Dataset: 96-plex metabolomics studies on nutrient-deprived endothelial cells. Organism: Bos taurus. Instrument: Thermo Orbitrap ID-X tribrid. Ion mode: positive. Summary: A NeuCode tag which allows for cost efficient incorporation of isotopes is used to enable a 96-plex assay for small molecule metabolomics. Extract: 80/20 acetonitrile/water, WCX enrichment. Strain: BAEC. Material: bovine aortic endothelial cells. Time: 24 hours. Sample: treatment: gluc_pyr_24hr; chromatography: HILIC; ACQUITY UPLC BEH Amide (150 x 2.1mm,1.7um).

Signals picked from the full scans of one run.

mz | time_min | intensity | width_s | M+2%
298.362 | 9.74 | 1.8e5 | 5 | -
296.248 | 9.74 | 1.5e5 | 6 | -
292.333 | 9.74 | 1.4e5 | 5 | -
211.235 | 9.76 | 1.6e5 | 4 | -
211.012 | 9.76 | 1.4e5 | 34 | -
207.186 | 9.78 | 4.5e5 | 10 | -
301.273 | 9.78 | 1.3e5 | 6 | -
299.363 | 9.80 | 1.2e5 | 5 | -
217.151 | 9.81 | 1.5e5 | 13 | -
301.282 | 9.81 | 1.1e5 | 16 | -
215.144 | 9.85 | 2.5e5 | 5 | -
213.250 | 9.87 | 1.5e5 | 11 | -
207.195 | 9.87 | 1.3e5 | 20 | -
298.362 | 9.87 | 1.5e5 | 6 | -
207.186 | 9.88 | 4.9e5 | 5 | -
293.330 | 9.88 | 2.4e5 | 13 | -
295.351 | 9.88 | 1.6e5 | 5 | -
295.240 | 9.88 | 1.5e5 | 7 | -
215.144 | 9.90 | 2.5e5 | 13 | -
214.259 | 9.90 | 2.0e5 | 6 | -
297.242 | 9.90 | 2.0e5 | 11 | -
215.265 | 9.92 | 3.9e5 | 4 | -
217.278 | 9.92 | 2.5e5 | 15 | -
217.151 | 9.92 | 1.4e5 | 4 | -
295.241 | 9.92 | 1.9e5 | 9 | -
293.232 | 9.92 | 1.9e5 | 11 | -
300.268 | 9.92 | 1.6e5 | 4 | -
294.235 | 9.94 | 3.5e5 | 10 | -
216.272 | 9.95 | 3.9e5 | 10 | -
300.267 | 9.95 | 2.0e5 | 10 | -
299.263 | 9.95 | 1.8e5 | 12 | -
212.116 | 9.97 | 4.4e5 | 10 | -
211.209 | 9.97 | 1.2e5 | 13 | -
217.146 | 9.99 | 1.3e5 | 5 | -
216.137 | 9.99 | 1.2e5 | 5 | -
299.264 | 9.99 | 1.8e5 | 5 | -
294.277 | 10.01 | 2.0e5 | 8 | -
243.233 | 10.02 | 2.3e5 | 10 | -
293.331 | 10.04 | 1.2e5 | 13 | -
244.236 | 10.05 | 1.7e5 | 7 | -
212.230 | 10.07 | 1.3e5 | 5 | -
293.268 | 10.07 | 1.9e5 | 18 | -
297.330 | 10.12 | 1.1e5 | 5 | -
295.318 | 10.12 | 1.1e5 | 11 | -
294.301 | 10.14 | 1.3e5 | 12 | -
244.239 | 10.14 | 3.8e5 | 10 | -
293.218 | 10.15 | 6.2e5 | 10 | 1
297.330 | 10.17 | 1.2e5 | 13 | -
243.234 | 10.17 | 2.2e5 | 3 | -
294.339 | 10.20 | 1.2e5 | 9 | -
292.239 | 10.24 | 1.6e5 | 7 | -
292.241 | 10.24 | 1.2e5 | 11 | -
235.248 | 10.24 | 1.6e5 | 6 | -
236.251 | 10.27 | 1.3e5 | 5 | -
296.314 | 10.29 | 2.0e5 | 10 | -
295.343 | 10.29 | 1.4e5 | 7 | -
235.248 | 10.31 | 2.3e5 | 4 | -
296.315 | 10.33 | 2.0e5 | 3 | -
293.336 | 10.33 | 1.7e5 | 7 | -
302.307 | 10.33 | 1.3e5 | 9 | -
292.333 | 10.34 | 3.0e5 | 8 | -
236.251 | 10.34 | 2.2e5 | 8 | -
294.339 | 10.36 | 2.7e5 | 15 | -
301.128 | 10.36 | 1.2e5 | 11 | -
244.240 | 10.36 | 7.0e5 | 13 | -
244.246 | 10.36 | 2.3e5 | 5 | -
299.131 | 10.38 | 1.9e5 | 11 | -
243.237 | 10.38 | 7.9e5 | 15 | -
242.233 | 10.38 | 4.2e5 | 15 | -
244.257 | 10.38 | 1.4e5 | 4 | -
240.246 | 10.40 | 1.2e5 | 7 | -
292.326 | 10.41 | 1.7e5 | 26 | -
302.307 | 10.41 | 1.5e5 | 13 | -
244.246 | 10.41 | 3.2e5 | 13 | -
293.336 | 10.43 | 2.5e5 | 9 | -
293.330 | 10.43 | 1.4e5 | 9 | -
243.288 | 10.43 | 1.0e6 | 5 | -
238.305 | 10.43 | 1.9e5 | 11 | -
245.249 | 10.45 | 1.9e5 | 13 | -
244.236 | 10.45 | 1.4e5 | 6 | -
296.324 | 10.47 | 1.9e5 | 9 | -
292.327 | 10.47 | 1.7e5 | 27 | -
244.257 | 10.47 | 1.8e5 | 9 | -
245.252 | 10.47 | 1.7e5 | 25 | -
210.220 | 10.48 | 5.0e5 | 9 | -
292.333 | 10.50 | 4.5e5 | 13 | -
301.274 | 10.50 | 3.1e5 | 5 | -
299.249 | 10.50 | 2.9e5 | 6 | -
302.308 | 10.50 | 2.2e5 | 17 | -
236.251 | 10.50 | 2.4e5 | 9 | -
238.305 | 10.50 | 1.6e5 | 6 | -
210.241 | 10.51 | 1.5e5 | 6 | -
293.336 | 10.53 | 2.5e5 | 19 | -
292.302 | 10.53 | 1.8e5 | 11 | -
295.318 | 10.53 | 1.6e5 | 17 | -
298.362 | 10.53 | 1.4e5 | 6 | -
294.312 | 10.53 | 1.3e5 | 15 | -
236.227 | 10.53 | 1.5e5 | 16 | -
212.116 | 10.53 | 3.4e5 | 13 | -
215.260 | 10.53 | 1.4e5 | 5 | -
302.278 | 10.55 | 6.5e5 | 19 | -
294.339 | 10.55 | 3.0e5 | 8 | -
295.343 | 10.55 | 2.8e5 | 17 | -
295.351 | 10.55 | 2.4e5 | 8 | -
294.314 | 10.55 | 1.9e5 | 6 | -
243.227 | 10.55 | 3.8e5 | 13 | -
243.264 | 10.55 | 3.0e5 | 6 | -
242.220 | 10.55 | 2.6e5 | 5 | -
213.126 | 10.56 | 2.5e5 | 27 | -
217.237 | 10.56 | 2.0e5 | 9 | -
216.141 | 10.56 | 2.0e5 | 8 | -
215.144 | 10.56 | 1.9e5 | 6 | -
209.241 | 10.56 | 1.4e5 | 11 | -
217.151 | 10.56 | 1.2e5 | 16 | -
300.255 | 10.58 | 5.7e5 | 11 | -
299.249 | 10.58 | 5.5e5 | 11 | -
299.251 | 10.58 | 3.0e5 | 14 | -
296.324 | 10.58 | 2.9e5 | 11 | -
292.328 | 10.58 | 1.5e5 | 11 | -
240.246 | 10.58 | 7.1e5 | 6 | 12
245.242 | 10.58 | 6.4e5 | 17 | -
244.236 | 10.58 | 5.5e5 | 13 | -
241.252 | 10.58 | 2.6e5 | 5 | -
243.233 | 10.58 | 2.0e5 | 24 | -
244.220 | 10.58 | 1.6e5 | 14 | -
236.242 | 10.58 | 1.5e5 | 6 | -
236.230 | 10.58 | 1.3e5 | 9 | -
235.220 | 10.58 | 1.2e5 | 14 | -
214.154 | 10.59 | 4.4e5 | 5 | -
218.240 | 10.59 | 2.5e5 | 14 | -
211.247 | 10.59 | 2.4e5 | 8 | -
210.241 | 10.59 | 2.3e5 | 8 | -
209.238 | 10.59 | 1.9e5 | 11 | -
217.193 | 10.59 | 1.6e5 | 13 | -
219.252 | 10.59 | 1.4e5 | 23 | -
219.246 | 10.59 | 1.3e5 | 11 | -
219.169 | 10.59 | 1.2e5 | 14 | -
301.275 | 10.60 | 8.7e5 | 14 | -
293.337 | 10.60 | 2.1e5 | 6 | -
300.253 | 10.60 | 2.0e5 | 14 | -
240.198 | 10.60 | 9.7e5 | 11 | -
240.195 | 10.60 | 9.7e5 | 11 | -
243.265 | 10.60 | 6.0e5 | 6 | -
240.248 | 10.60 | 5.7e5 | 9 | -
242.223 | 10.60 | 5.1e5 | 11 | -
245.239 | 10.60 | 3.6e5 | 11 | -
240.242 | 10.60 | 3.3e5 | 8 | -
242.287 | 10.60 | 1.4e5 | 13 | -
237.276 | 10.60 | 1.2e5 | 9 | -
215.260 | 10.61 | 2.5e5 | 11 | -
212.241 | 10.61 | 2.2e5 | 11 | -
211.119 | 10.61 | 1.7e5 | 14 | -
211.236 | 10.61 | 1.3e5 | 13 | -
298.362 | 10.63 | 2.8e5 | 6 | -
293.306 | 10.63 | 2.3e5 | 31 | -
244.275 | 10.63 | 7.6e5 | 5 | -
238.236 | 10.63 | 7.6e5 | 8 | -
237.227 | 10.63 | 7.2e5 | 9 | -
237.230 | 10.63 | 6.9e5 | 9 | -
236.224 | 10.63 | 6.8e5 | 9 | -
236.221 | 10.63 | 6.7e5 | 9 | 15
237.240 | 10.63 | 6.0e5 | 14 | -
236.233 | 10.63 | 5.1e5 | 9 | -
240.233 | 10.63 | 3.4e5 | 9 | -
242.207 | 10.63 | 2.4e5 | 11 | -
238.246 | 10.63 | 2.3e5 | 14 | -
238.233 | 10.63 | 2.1e5 | 8 | -
237.237 | 10.63 | 1.8e5 | 9 | -
238.267 | 10.63 | 1.8e5 | 6 | -
244.268 | 10.63 | 1.6e5 | 6 | -
242.204 | 10.63 | 1.3e5 | 11 | -
242.256 | 10.63 | 1.2e5 | 9 | -
239.262 | 10.63 | 1.2e5 | 13 | -
239.240 | 10.66 | 6.8e5 | 9 | -
238.249 | 10.66 | 4.1e5 | 8 | -
240.261 | 10.66 | 2.5e5 | 13 | -
235.251 | 10.66 | 1.7e5 | 8 | -
214.123 | 10.67 | 1.2e5 | 27 | -
292.333 | 10.68 | 2.9e5 | 14 | -
295.343 | 10.68 | 2.7e5 | 17 | -
294.314 | 10.68 | 2.4e5 | 8 | -
240.258 | 10.68 | 1.0e6 | 13 | -
238.267 | 10.68 | 1.7e5 | 13 | 53
236.251 | 10.68 | 1.4e5 | 22 | -
212.116 | 10.69 | 3.2e5 | 13 | -
219.176 | 10.69 | 2.0e5 | 9 | -
218.242 | 10.69 | 2.0e5 | 17 | -
215.144 | 10.69 | 1.7e5 | 14 | -
295.352 | 10.71 | 5.2e5 | 19 | -
298.362 | 10.71 | 3.6e5 | 5 | -
242.274 | 10.71 | 4.6e5 | 9 | -
240.242 | 10.71 | 2.0e5 | 8 | -
212.244 | 10.72 | 2.3e5 | 11 | -
211.119 | 10.72 | 1.9e5 | 16 | -
245.302 | 10.73 | 6.2e5 | 8 | -
242.271 | 10.73 | 2.8e5 | 13 | -
237.277 | 10.73 | 1.3e5 | 6 | -
213.250 | 10.74 | 3.6e5 | 8 | -
294.340 | 10.76 | 1.6e5 | 6 | -
302.308 | 10.76 | 1.4e5 | 8 | -
244.305 | 10.76 | 2.2e5 | 9 | -
243.280 | 10.76 | 2.1e5 | 8 | -
244.299 | 10.76 | 1.6e5 | 14 | -
238.223 | 10.76 | 1.4e5 | 6 | -
237.282 | 10.76 | 1.2e5 | 5 | -
212.220 | 10.77 | 1.0e6 | 8 | -
214.226 | 10.77 | 8.9e5 | 8 | -
213.227 | 10.77 | 8.8e5 | 6 | -
214.233 | 10.77 | 8.0e5 | 8 | -
213.226 | 10.77 | 7.5e5 | 9 | -
214.215 | 10.77 | 7.3e5 | 6 | -
213.208 | 10.77 | 7.2e5 | 8 | -
210.207 | 10.77 | 7.0e5 | 8 | -
214.230 | 10.77 | 6.8e5 | 9 | -
211.214 | 10.77 | 6.3e5 | 8 | -
211.207 | 10.77 | 6.1e5 | 6 | -
217.230 | 10.77 | 5.5e5 | 9 | -
214.239 | 10.77 | 5.1e5 | 9 | 3
217.249 | 10.77 | 4.4e5 | 9 | -
212.208 | 10.77 | 3.9e5 | 8 | -
213.205 | 10.77 | 3.0e5 | 6 | -
215.236 | 10.77 | 2.5e5 | 5 | -
210.187 | 10.77 | 2.1e5 | 6 | -
212.211 | 10.77 | 1.8e5 | 8 | -
245.308 | 10.79 | 2.5e5 | 11 | -
243.233 | 10.79 | 1.7e5 | 9 | -
244.286 | 10.79 | 1.2e5 | 8 | -
243.293 | 10.79 | 1.1e5 | 9 | -
211.199 | 10.80 | 1.0e6 | 8 | -
212.205 | 10.80 | 8.8e5 | 8 | -
210.195 | 10.80 | 8.2e5 | 8 | 9
211.201 | 10.80 | 7.9e5 | 9 | -
213.224 | 10.80 | 5.7e5 | 11 | -
295.288 | 10.81 | 1.3e5 | 14 | -
245.289 | 10.81 | 8.8e5 | 11 | -
243.296 | 10.81 | 1.9e5 | 9 | -
236.263 | 10.81 | 1.3e5 | 19 | -
244.300 | 10.81 | 1.2e5 | 6 | -
214.219 | 10.82 | 8.6e5 | 9 | -
214.221 | 10.82 | 2.8e5 | 6 | -
216.141 | 10.82 | 1.5e5 | 13 | -
213.160 | 10.82 | 1.2e5 | 9 | -
296.324 | 10.84 | 2.7e5 | 14 | -
292.302 | 10.84 | 2.4e5 | 8 | -
243.226 | 10.84 | 4.7e5 | 8 | -
300.291 | 10.86 | 1.1e5 | 11 | -
239.239 | 10.86 | 1.4e5 | 8 | -
211.202 | 10.87 | 1.5e5 | 5 | -
299.365 | 10.89 | 1.1e5 | 14 | -
238.230 | 10.89 | 1.4e5 | 9 | -
212.242 | 10.90 | 4.2e5 | 5 | -
219.216 | 10.90 | 1.7e5 | 8 | -
295.321 | 10.92 | 2.0e5 | 8 | -
302.372 | 10.92 | 1.4e5 | 11 | -
243.226 | 10.92 | 6.2e5 | 12 | -
244.311 | 10.92 | 2.1e5 | 11 | -
242.222 | 10.92 | 1.5e5 | 8 | -
294.314 | 10.94 | 3.3e5 | 16 | -
296.324 | 10.94 | 3.3e5 | 13 | -
293.308 | 10.94 | 2.7e5 | 23 | -
297.328 | 10.94 | 1.4e5 | 19 | -
244.229 | 10.94 | 2.1e5 | 16 | -
239.209 | 10.94 | 1.2e5 | 9 | -
245.314 | 10.94 | 1.1e5 | 9 | -
295.321 | 10.97 | 2.0e5 | 28 | -
295.318 | 10.97 | 2.0e5 | 34 | -
243.288 | 10.97 | 8.2e5 | 6 | -
245.238 | 10.97 | 4.2e5 | 30 | -
211.244 | 10.98 | 7.6e5 | 14 | -
245.223 | 11.00 | 4.7e5 | 6 | -
210.214 | 11.00 | 5.0e5 | 6 | -
210.216 | 11.00 | 4.3e5 | 12 | -
210.211 | 11.00 | 4.0e5 | 9 | -
216.257 | 11.00 | 3.2e5 | 10 | -
301.342 | 11.02 | 1.6e5 | 8 | -
216.264 | 11.03 | 9.1e5 | 7 | -
215.250 | 11.03 | 3.9e5 | 11 | -
215.269 | 11.03 | 3.6e5 | 6 | -
216.266 | 11.06 | 8.9e5 | 5 | -
209.232 | 11.06 | 8.9e5 | 8 | -
211.226 | 11.06 | 8.9e5 | 12 | -
211.247 | 11.06 | 7.1e5 | 9 | -
216.254 | 11.06 | 5.1e5 | 13 | -
216.275 | 11.06 | 4.7e5 | 5 | -
213.235 | 11.06 | 4.4e5 | 7 | -
212.239 | 11.08 | 1.0e6 | 10 | -
212.229 | 11.08 | 6.9e5 | 12 | -
217.270 | 11.08 | 6.4e5 | 7 | -
242.166 | 11.10 | 1.4e5 | 4 | -
243.158 | 11.12 | 7.5e5 | 8 | -
210.217 | 11.12 | 2.8e5 | 5 | -
238.248 | 11.13 | 6.9e5 | 8 | -
239.190 | 11.13 | 4.3e5 | 6 | -
219.288 | 11.13 | 6.1e5 | 9 | -
238.184 | 11.15 | 4.2e5 | 9 | -
219.252 | 11.15 | 4.2e5 | 8 | -
242.157 | 11.17 | 2.3e5 | 4 | -
240.196 | 11.17 | 2.1e5 | 6 | -
237.180 | 11.17 | 1.7e5 | 6 | -
216.263 | 11.17 | 3.1e5 | 4 | -
215.144 | 11.17 | 2.0e5 | 5 | -
239.262 | 11.20 | 1.0e6 | 7 | -
236.240 | 11.20 | 4.5e5 | 4 | -
236.224 | 11.20 | 2.8e5 | 8 | -
236.242 | 11.22 | 4.7e5 | 8 | -
235.237 | 11.22 | 3.3e5 | 8 | -
236.221 | 11.24 | 3.4e5 | 8 | -
242.287 | 11.24 | 1.3e5 | 15 | -
244.235 | 11.24 | 1.2e5 | 4 | -
236.243 | 11.26 | 4.0e5 | 6 | -
239.190 | 11.26 | 1.8e5 | 4 | -
240.196 | 11.26 | 1.5e5 | 3 | -
212.116 | 11.26 | 3.0e5 | 22 | -
213.126 | 11.26 | 1.6e5 | 10 | -
240.246 | 11.27 | 4.4e5 | 5 | -
239.282 | 11.27 | 1.7e5 | 3 | -
244.274 | 11.27 | 1.2e5 | 4 | -
209.223 | 11.27 | 7.0e5 | 10 | -
211.119 | 11.27 | 1.8e5 | 26 | -
235.181 | 11.31 | 5.8e5 | 4 | -
215.144 | 11.33 | 1.6e5 | 11 | -
217.243 | 11.33 | 1.1e5 | 8 | -
240.219 | 11.34 | 1.7e5 | 7 | -
213.248 | 11.34 | 5.5e5 | 17 | -
216.141 | 11.34 | 1.6e5 | 29 | -
235.181 | 11.36 | 7.0e5 | 6 | -
211.217 | 11.36 | 5.8e5 | 16 | -
212.250 | 11.39 | 8.3e5 | 14 | -
210.223 | 11.39 | 2.7e5 | 15 | -
213.126 | 11.39 | 1.7e5 | 18 | -
219.285 | 11.39 | 1.3e5 | 8 | -
256.302 | 11.39 | 1.9e5 | 8 | -
255.270 | 11.42 | 1.5e5 | 8 | -
239.203 | 11.44 | 3.6e5 | 9 | -
237.295 | 11.44 | 2.0e5 | 13 | -
219.255 | 11.44 | 2.6e5 | 19 | -
212.177 | 11.44 | 1.2e5 | 11 | -
259.314 | 11.45 | 3.7e5 | 9 | -
253.311 | 11.45 | 3.3e5 | 16 | -
260.317 | 11.45 | 2.8e5 | 9 | -
258.331 | 11.45 | 2.1e5 | 14 | -
258.333 | 11.45 | 2.0e5 | 13 | -
257.289 | 11.45 | 1.7e5 | 8 | -
244.259 | 11.46 | 2.5e5 | 13 | -
239.253 | 11.46 | 1.9e5 | 13 | -
244.186 | 11.46 | 1.6e5 | 9 | -
240.285 | 11.46 | 1.6e5 | 9 | -
235.237 | 11.46 | 1.6e5 | 11 | -
243.227 | 11.46 | 1.6e5 | 6 | -
242.261 | 11.46 | 1.1e5 | 5 | -
218.240 | 11.46 | 3.2e5 | 10 | -
214.181 | 11.46 | 1.2e5 | 8 | -
216.226 | 11.46 | 1.1e5 | 6 | -
260.063 | 11.47 | 8.2e5 | 11 | -
256.329 | 11.47 | 7.8e5 | 13 | -
257.251 | 11.47 | 6.1e5 | 5 | -
256.327 | 11.47 | 2.5e5 | 16 | -
256.324 | 11.47 | 1.9e5 | 16 | -
251.265 | 11.47 | 1.7e5 | 13 | -
253.228 | 11.47 | 1.7e5 | 6 | -
253.265 | 11.47 | 1.1e5 | 6 | -
235.184 | 11.49 | 1.0e6 | 11 | -
237.286 | 11.49 | 5.1e5 | 6 | -
236.240 | 11.49 | 3.0e5 | 14 | -
245.238 | 11.49 | 2.2e5 | 13 | -
235.231 | 11.49 | 2.1e5 | 6 | -
245.280 | 11.49 | 1.4e5 | 9 | -
235.275 | 11.49 | 1.3e5 | 14 | -
219.164 | 11.49 | 5.8e5 | 11 | -
219.253 | 11.49 | 4.2e5 | 27 | -
218.249 | 11.49 | 3.7e5 | 18 | -
218.203 | 11.49 | 2.0e5 | 6 | -
214.254 | 11.49 | 1.6e5 | 11 | -
217.276 | 11.49 | 1.3e5 | 6 | -
257.327 | 11.50 | 7.6e5 | 14 | -
259.339 | 11.50 | 5.5e5 | 11 | -
260.321 | 11.50 | 4.0e5 | 9 | -
260.346 | 11.50 | 3.6e5 | 14 | -
259.345 | 11.50 | 3.3e5 | 11 | -
250.264 | 11.50 | 1.4e5 | 9 | -
256.238 | 11.50 | 1.4e5 | 11 | -
250.256 | 11.50 | 1.3e5 | 8 | -
250.212 | 11.50 | 1.3e5 | 6 | -
240.309 | 11.52 | 6.1e5 | 9 | -
237.194 | 11.52 | 4.3e5 | 6 | -
244.183 | 11.52 | 3.8e5 | 11 | -
234.256 | 11.52 | 2.8e5 | 11 | -
240.286 | 11.52 | 2.6e5 | 9 | -
240.271 | 11.52 | 2.0e5 | 9 | -
239.265 | 11.52 | 1.3e5 | 9 | -
240.306 | 11.52 | 1.3e5 | 9 | -
215.261 | 11.52 | 7.1e5 | 8 | -
209.248 | 11.52 | 5.3e5 | 6 | -
217.237 | 11.52 | 3.0e5 | 11 | -
215.185 | 11.52 | 2.7e5 | 8 | -
216.255 | 11.52 | 2.6e5 | 6 | -
217.234 | 11.52 | 1.6e5 | 13 | -
215.144 | 11.52 | 1.6e5 | 13 | -
217.243 | 11.52 | 1.5e5 | 14 | -
214.242 | 11.52 | 1.4e5 | 6 | -
